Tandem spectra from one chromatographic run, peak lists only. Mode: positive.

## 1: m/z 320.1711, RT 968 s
- over 50%: 100.048, 122.941, 202.906
- 20 to 50%: 140.039, 171.065, 185.097, 199.929, 214.881, 220.062
- 5 to 20%: 114.871, 121.069, 131.066, 143.038, 150.953, 151.021, 172.944, 184.901, 186.908, 198.932, 201.923, 203.221, 228.907, 249.872, 272.226

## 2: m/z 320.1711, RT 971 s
- over 50%: 100.048
- 20 to 50%: 161.983, 176.879
- 5 to 20%: 128.939, 140.959, 144.085, 160.910, 200.926, 200.985, 202.949
- up to 5%: 171.082, 173.135, 196.204, 227.038, 263.139, 274.097, 275.303

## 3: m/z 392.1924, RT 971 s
- over 50%: 100.047
- 20 to 50%: 101.055, 147.043, 195.007, 221.035, 232.872, 279.162, 308.876, 328.961
- 5 to 20%: 101.116, 120.079, 127.888, 131.079, 195.091, 197.049, 198.956, 228.178, 249.021, 256.998, 257.082, 303.782, 304.194, 330.283, 375.951, 375.998

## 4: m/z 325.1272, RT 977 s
- over 50%: 202.910
- 20 to 50%: 116.991, 118.914, 125.969, 178.082, 185.006, 204.890, 261.086
- 5 to 20%: 100.967, 117.043, 143.075, 156.960, 183.095, 188.892, 202.986, 206.900, 220.910, 314.281
- up to 5%: 144.191, 164.177, 226.114, 303.007, 307.669

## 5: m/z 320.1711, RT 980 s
- over 50%: 121.105, 202.906
- 20 to 50%: 100.053, 168.902, 171.052, 198.937
- 5 to 20%: 100.117, 101.050, 110.074, 140.964, 152.895, 154.994, 156.893, 158.924, 168.942, 172.933, 176.042, 184.894, 217.063, 237.957, 244.874, 306.771
- up to 5%: 143.143, 160.965, 217.140, 218.265, 261.100, 291.283

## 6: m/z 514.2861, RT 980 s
- over 50%: 100.046, 173.126
- 20 to 50%: 140.064, 140.103, 217.025, 218.888, 228.896, 349.772
- 5 to 20%: 109.063, 117.047, 118.062, 200.906, 234.297, 236.837, 272.951, 279.057, 333.754, 349.824, 352.872, 353.229, 474.484, 477.681

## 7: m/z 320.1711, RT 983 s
- over 50%: 100.047
- 20 to 50%: 125.057, 162.904, 186.919, 202.906, 246.178
- 5 to 20%: 100.105, 101.048, 136.978, 137.002, 140.908, 162.962, 178.838, 182.908, 186.216, 216.872, 220.913, 256.826, 285.040, 298.743
- up to 5%: 115.122, 137.037, 141.047, 152.001, 198.924, 208.089

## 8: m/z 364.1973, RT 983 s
- over 50%: 129.019, 204.971
- 20 to 50%: 154.975
- 5 to 20%: 104.962, 112.859, 123.848, 124.148, 140.066, 181.080, 189.867, 214.862, 234.866, 255.943, 255.974, 282.861, 282.889, 285.085, 310.931, 321.199, 323.400, 356.736

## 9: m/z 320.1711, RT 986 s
- over 50%: 100.047
- 5 to 20%: 100.916, 101.049, 102.943, 108.020, 118.093, 124.998, 125.055, 132.938, 144.911, 146.089, 184.891, 200.942, 202.850, 202.907
- up to 5%: 136.061, 149.942, 215.877, 233.072, 236.969, 237.913, 244.277, 299.064, 304.304

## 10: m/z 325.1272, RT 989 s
- over 50%: 120.879, 155.080, 163.843, 202.915, 234.180, 262.874
- 20 to 50%: 106.962, 140.110, 172.035, 176.963, 184.896, 187.867, 220.918
- 5 to 20%: 117.113, 121.011, 124.058, 144.911, 147.972, 176.911, 180.970, 185.871, 189.149, 194.872, 206.894, 220.962, 234.257, 252.805, 262.967

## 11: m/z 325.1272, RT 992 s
- over 50%: 202.909
- 20 to 50%: 162.831, 172.932, 176.890, 202.146
- 5 to 20%: 113.028, 116.977, 135.036, 150.902, 150.952, 150.986, 179.948, 190.066, 206.899
- up to 5%: 113.060, 216.965

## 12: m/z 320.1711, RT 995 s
- over 50%: 100.047, 198.915
- 20 to 50%: 101.058, 110.971, 130.871, 144.910, 161.053
- 5 to 20%: 101.087, 121.067, 122.115, 156.863, 158.052, 161.168, 185.108, 195.068, 195.107, 199.080, 202.914, 203.204, 214.867
- up to 5%: 104.056, 122.931, 161.134, 250.896, 260.813, 293.250

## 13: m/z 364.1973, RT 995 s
- over 50%: 108.044
- 20 to 50%: 155.003, 187.887, 260.825, 283.125
- 5 to 20%: 100.961, 119.087, 119.892, 136.066, 158.910, 172.924, 180.096, 203.105, 232.887, 239.096, 255.839, 260.873, 262.842, 272.829, 280.859, 297.749, 325.316
- up to 5%: 190.197, 277.052

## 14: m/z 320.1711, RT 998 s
- over 50%: 100.046
- 20 to 50%: 126.060, 153.947, 172.931, 202.909
- 5 to 20%: 113.036, 125.059, 126.127, 127.037, 129.080, 158.082, 168.931, 174.877, 185.129, 201.167, 244.962
- up to 5%: 100.134, 100.859, 112.890, 146.866, 154.137, 158.167, 164.970, 169.002, 204.952, 239.815, 287.832, 302.823

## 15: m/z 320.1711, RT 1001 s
- over 50%: 100.046
- 20 to 50%: 112.112, 152.897, 166.895
- 5 to 20%: 100.117, 101.957, 102.027, 102.984, 106.127, 141.885, 157.009, 195.203, 241.200
- up to 5%: 207.105, 220.911, 277.195, 292.106

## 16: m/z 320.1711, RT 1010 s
- over 50%: 100.046
- 20 to 50%: 138.993, 140.962, 142.948, 182.939, 258.145
- 5 to 20%: 101.046, 105.956, 125.066, 129.071, 168.935, 190.943, 200.226, 202.904, 272.970
- up to 5%: 100.123, 135.092, 143.993, 198.803, 210.953, 213.748

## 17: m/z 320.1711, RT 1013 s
- over 50%: 100.048
- 5 to 20%: 118.082, 119.045, 121.100, 131.004, 134.893, 152.873, 164.103, 192.942, 222.856
- up to 5%: 100.095, 101.060, 101.089, 112.981, 118.112, 131.044, 146.047, 151.817, 158.901, 171.917, 176.906, 179.949, 202.982, 207.016, 214.866, 229.798, 265.745, 277.329

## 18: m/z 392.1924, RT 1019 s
- over 50%: 100.046, 232.867, 306.866
- 20 to 50%: 111.049, 196.865, 214.856, 280.894
- 5 to 20%: 136.055, 136.924, 145.087, 192.887, 198.829, 211.057, 252.032, 276.841, 315.236, 343.055
- up to 5%: 107.856, 188.182, 207.022, 327.840, 352.183, 360.248

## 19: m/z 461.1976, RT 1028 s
- over 50%: 283.120
- 20 to 50%: 284.122
- 5 to 20%: 254.080, 255.123, 282.109, 285.131, 299.114, 311.151, 312.158
- up to 5%: 166.097, 213.080, 225.074, 226.084, 238.091, 256.109, 267.087, 268.121, 269.139, 286.137, 296.129, 297.129, 300.119, 313.163, 326.170, 331.084, 332.077, 377.127, 378.132

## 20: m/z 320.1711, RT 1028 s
- over 50%: 100.048
- 20 to 50%: 125.056, 145.102, 152.906, 171.068, 174.050, 202.904, 220.913, 227.096
- 5 to 20%: 145.945, 196.238, 198.938, 214.861, 216.780, 295.046, 295.928
- up to 5%: 144.177, 160.907, 171.152, 196.209, 201.152, 201.841, 261.739, 272.988, 310.135

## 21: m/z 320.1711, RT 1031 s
- over 50%: 100.047
- 20 to 50%: 122.947
- 5 to 20%: 103.052, 107.037, 110.097, 111.048, 111.066, 133.064, 139.000, 144.917, 188.923, 227.083, 227.132, 255.120
- up to 5%: 109.031, 145.036, 157.807, 166.932, 198.924, 226.107, 245.262, 310.285

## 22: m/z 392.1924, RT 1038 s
- over 50%: 100.048
- 5 to 20%: 119.035, 216.895, 243.024, 256.094, 375.196
- up to 5%: 119.081, 121.162, 161.940, 257.174, 342.184, 354.060, 390.204

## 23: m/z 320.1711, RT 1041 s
- over 50%: 100.052
- 20 to 50%: 100.992, 108.979, 152.901, 202.906, 206.833
- 5 to 20%: 100.910, 110.134, 123.905, 144.916, 151.093, 156.941, 197.855, 221.118, 237.180, 248.868, 262.882, 277.747, 282.866, 297.897

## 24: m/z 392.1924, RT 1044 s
- over 50%: 100.049
- 20 to 50%: 136.060, 279.146
- 5 to 20%: 164.912, 249.864
- up to 5%: 100.117, 157.039, 182.934, 187.848, 194.109, 210.887, 223.276, 229.156, 272.186, 327.706, 327.934, 349.401

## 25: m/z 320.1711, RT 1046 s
- over 50%: 100.050
- 20 to 50%: 138.984
- 5 to 20%: 100.107, 101.053, 109.941, 113.064, 125.067, 152.903, 202.916, 203.025, 204.913, 220.916
- up to 5%: 101.092, 113.096, 139.131, 142.917, 143.004, 148.172, 234.867, 240.072, 245.971, 263.324, 270.846, 280.207, 296.269, 297.680

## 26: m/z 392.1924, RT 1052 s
- over 50%: 100.045
- 20 to 50%: 274.978
- 5 to 20%: 100.973, 101.053, 128.947, 143.084, 143.117, 175.011, 196.973, 226.909, 228.887
- up to 5%: 100.088, 100.880, 103.135, 119.087, 119.104, 136.058, 154.970, 155.008, 172.901, 185.003, 192.208, 209.045, 230.840, 251.278, 258.323, 282.778, 300.024

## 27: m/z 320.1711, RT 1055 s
- over 50%: 100.053, 220.916
- 20 to 50%: 100.096, 107.080, 123.056, 136.935, 138.012, 140.948, 202.901, 238.865
- 5 to 20%: 101.036, 110.145, 113.907, 113.927, 114.949, 135.942, 136.974, 146.057, 165.075, 188.966, 190.142, 215.860, 225.111, 275.786
- up to 5%: 125.063, 138.047, 144.062, 250.045

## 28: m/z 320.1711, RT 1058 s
- over 50%: 125.055, 163.073, 202.917
- 20 to 50%: 100.047, 122.939, 140.965, 185.052, 186.910, 200.117
- 5 to 20%: 100.077, 100.100, 112.957, 113.060, 122.970, 126.013, 137.045, 160.183, 178.977, 187.154, 196.983, 218.878, 220.907, 220.964, 228.965, 261.850, 261.913, 277.874, 309.813

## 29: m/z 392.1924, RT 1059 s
- over 50%: 121.067
- 20 to 50%: 118.081, 159.057
- 5 to 20%: 100.015, 100.048, 101.066, 105.109, 121.149, 141.054, 143.052, 143.094, 144.068, 161.021, 214.855, 223.274, 233.037, 259.106, 279.121, 282.876, 282.919, 286.796, 303.895, 305.115, 310.025, 360.888, 377.264, 380.730, 386.988

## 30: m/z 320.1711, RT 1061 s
- over 50%: 100.050
- 20 to 50%: 160.111, 168.901, 202.901
- 5 to 20%: 101.050, 119.038, 129.070, 137.116, 140.074, 156.864, 157.078, 160.901, 169.097, 172.066, 172.926, 188.906, 214.886, 259.181
- up to 5%: 101.087, 115.840, 128.067, 129.916, 146.165, 184.920, 188.951, 203.071, 268.318, 304.295

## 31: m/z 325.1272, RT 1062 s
- over 50%: 202.906
- 20 to 50%: 165.876, 184.889, 192.884, 220.919, 242.102
- 5 to 20%: 105.074, 154.074, 165.964
- up to 5%: 103.077, 114.973, 222.198, 226.982, 259.097

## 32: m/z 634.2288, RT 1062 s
- over 50%: 283.117, 311.154, 312.154, 377.126, 580.197
- 20 to 50%: 141.095, 145.070, 156.047, 284.124, 313.159, 334.951, 435.183, 477.525, 598.213, 599.210
- 5 to 20%: 121.052, 140.067, 248.118, 295.140, 314.344, 347.093, 447.169, 470.155, 492.151, 499.213, 501.209, 527.206, 530.206

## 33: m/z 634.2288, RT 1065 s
- over 50%: 311.149, 378.128, 499.216
- 20 to 50%: 108.043, 120.076, 123.036, 161.067, 184.116, 188.079, 206.094, 222.091, 268.132, 283.121, 312.149, 349.104, 377.127, 598.199, 600.200
- 5 to 20%: 132.043, 163.062, 193.064, 313.225, 341.094, 360.109, 393.122, 446.163, 559.246, 581.213

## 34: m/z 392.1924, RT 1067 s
- over 50%: 100.046
- 20 to 50%: 135.075, 204.781, 273.155
- 5 to 20%: 100.140, 121.130, 126.101, 135.111, 142.947, 153.069, 169.065, 174.989, 180.935, 210.804, 216.904, 219.976, 222.891, 250.118, 271.120, 285.277, 292.134, 316.212, 317.797, 326.651, 357.164, 363.690, 387.371
- up to 5%: 175.083

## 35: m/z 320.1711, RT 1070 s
- over 50%: 100.049, 152.905
- 20 to 50%: 101.039, 115.033, 125.064, 126.925, 142.950, 160.831, 161.125, 168.903, 200.917, 202.895
- 5 to 20%: 101.107, 101.900, 103.011, 103.046, 108.094, 125.959, 171.879, 182.168, 186.959, 199.095, 202.076, 202.972, 207.847, 215.879, 221.935, 253.267

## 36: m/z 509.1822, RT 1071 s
- over 50%: 283.119
- 20 to 50%: 299.114
- 5 to 20%: 142.036, 185.085, 225.075, 254.118, 255.121, 256.095, 273.060, 282.126, 284.129, 311.157, 327.136, 365.094, 393.117
- up to 5%: 100.045, 143.066, 149.073, 226.066, 252.069, 278.110, 285.144, 294.141, 305.244, 316.053, 332.793, 367.092, 419.152

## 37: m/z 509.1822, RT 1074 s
- over 50%: 283.119
- 20 to 50%: 311.150
- 5 to 20%: 136.053, 157.081, 254.082, 255.119, 284.123, 285.134, 299.115, 365.091
- up to 5%: 150.073, 186.062, 187.076, 189.034, 220.127, 238.094, 252.069, 256.092, 267.121, 269.146, 282.107, 283.230, 296.122, 312.145, 313.143, 327.141, 377.122, 393.119

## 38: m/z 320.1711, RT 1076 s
- over 50%: 100.046, 131.978
- 20 to 50%: 125.057, 128.857, 150.023, 152.907, 166.901, 184.898, 198.928, 202.905, 242.841
- 5 to 20%: 132.018, 138.961, 166.971, 218.114, 251.091, 257.187
- up to 5%: 120.018, 192.899, 224.972, 229.105, 231.267, 242.890, 248.811, 265.969, 292.185, 306.155, 307.017

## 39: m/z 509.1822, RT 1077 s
- over 50%: 283.118
- 20 to 50%: 311.147
- 5 to 20%: 255.124, 282.105, 284.121, 285.131, 296.128, 297.121, 299.111, 312.155, 365.090
- up to 5%: 158.045, 165.066, 194.107, 214.099, 234.022, 242.105, 252.077, 253.078, 254.108, 269.088, 269.133, 281.100, 282.954, 287.168, 336.071, 367.081, 393.115

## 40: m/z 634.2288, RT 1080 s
- over 50%: 311.148, 312.152, 313.164, 499.206
- 20 to 50%: 204.073, 283.119, 284.119, 377.119, 436.203, 445.149, 458.151, 491.151, 494.166, 598.209
- 5 to 20%: 126.059, 193.058, 205.053, 288.924, 294.131, 299.110, 317.132, 327.152, 349.089, 393.113, 397.211, 446.174, 540.337, 581.242

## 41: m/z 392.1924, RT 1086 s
- over 50%: 100.050, 198.899
- 20 to 50%: 101.052, 256.102
- 5 to 20%: 136.056, 137.085, 145.100, 283.808, 300.791, 380.965
- up to 5%: 120.966, 148.172, 169.836, 171.002, 191.075, 217.023, 238.733, 243.124, 253.142, 267.072, 293.164, 300.928, 305.174, 334.194

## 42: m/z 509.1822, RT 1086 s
- over 50%: 283.122
- 20 to 50%: 284.130, 299.113, 311.155
- 5 to 20%: 112.046, 129.099, 214.048, 251.073, 255.128, 256.125, 269.137, 273.065, 282.104, 285.129, 312.152, 324.088, 368.079, 393.123
- up to 5%: 155.059, 214.095, 224.100, 254.082, 256.919, 292.129, 300.104, 311.334, 329.072, 435.211

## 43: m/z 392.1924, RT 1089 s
- over 50%: 100.045, 136.063, 232.876
- 20 to 50%: 143.002, 146.055, 171.852, 183.058, 319.071
- 5 to 20%: 117.027, 174.928, 183.096, 201.118, 227.150, 256.940, 319.238, 322.380

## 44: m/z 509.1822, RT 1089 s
- over 50%: 283.117
- 20 to 50%: 284.120, 311.148, 365.097
- 5 to 20%: 145.037, 153.045, 164.079, 176.080, 185.055, 186.065, 197.085, 211.090, 238.097, 240.108, 254.074, 256.115, 266.101, 297.118, 299.115, 312.021, 312.148, 313.160, 332.794, 336.060, 354.679, 393.127, 395.117, 492.171

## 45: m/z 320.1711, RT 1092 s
- over 50%: 100.048, 126.061
- 20 to 50%: 111.044, 125.054, 136.927, 163.048, 183.112, 185.086, 202.907, 255.105
- 5 to 20%: 107.081, 121.130, 131.082, 139.082, 155.882, 158.969, 160.909, 182.916, 183.156, 189.125, 223.990, 229.052, 237.745, 262.276, 287.041, 288.791

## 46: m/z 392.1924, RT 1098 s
- over 50%: 100.046, 120.897, 129.065, 292.853
- 20 to 50%: 101.049, 104.999, 105.067, 108.039, 120.976, 122.956, 172.851, 232.865, 252.838, 306.857
- 5 to 20%: 109.887, 140.906, 180.034, 186.908, 189.158, 225.901, 226.874, 269.202, 269.322, 281.242, 286.816, 293.036, 328.958, 330.385

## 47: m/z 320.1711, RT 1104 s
- over 50%: 100.048, 183.037, 202.909
- 20 to 50%: 119.079, 122.056, 126.076, 135.084, 184.891, 203.031
- 5 to 20%: 101.008, 101.059, 101.110, 113.018, 119.116, 149.128, 159.972, 163.914, 164.117, 172.933, 172.984, 181.103, 200.921, 203.226, 222.178, 239.894, 250.797, 267.270, 299.857

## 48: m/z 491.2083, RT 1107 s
- over 50%: 283.117, 312.159, 404.139
- 20 to 50%: 100.095, 284.124, 311.150, 313.160, 377.128, 405.141
- 5 to 20%: 254.085, 255.118, 282.106, 285.125, 297.137, 299.120, 325.169, 326.172, 331.088, 365.095, 378.130, 406.140
- up to 5%: 166.099, 256.095, 298.134, 309.135, 360.125, 379.126, 393.121

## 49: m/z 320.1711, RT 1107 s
- over 50%: 100.048
- 20 to 50%: 101.047, 200.932
- 5 to 20%: 100.115, 124.914, 125.056, 125.080, 148.898, 176.914, 198.984, 202.904
- up to 5%: 102.855, 124.958, 154.182, 221.935, 227.219, 245.271, 283.280, 289.755

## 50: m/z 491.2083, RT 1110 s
- over 50%: 312.158
- 20 to 50%: 100.095, 283.120, 311.149, 313.161, 377.129, 404.138
- 5 to 20%: 284.125, 297.134, 325.167, 326.172, 331.082, 378.130, 405.141, 406.137
- up to 5%: 166.097, 254.082, 255.114, 256.115, 267.128, 282.111, 285.128, 296.127, 299.117, 310.141, 349.093, 365.088, 393.133

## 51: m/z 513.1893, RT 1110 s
- over 50%: 319.120, 334.141
- 20 to 50%: 320.123, 335.142, 399.105
- 5 to 20%: 100.042, 123.046, 304.092, 321.106, 333.123, 336.141, 376.154, 382.105, 391.753, 392.165, 417.190, 440.116, 443.158, 469.178, 513.192
- up to 5%: 115.048, 327.864, 348.145, 350.162, 356.061, 393.456, 428.147, 498.169

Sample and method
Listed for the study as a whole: mouse, rat, dog, Homo sapiens
Mass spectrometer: 6530 QTOF
Sample: time: 4 hours; material: liver microsomes
Project: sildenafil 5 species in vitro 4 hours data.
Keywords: sildeanfil, meatoblism, 5 speicis
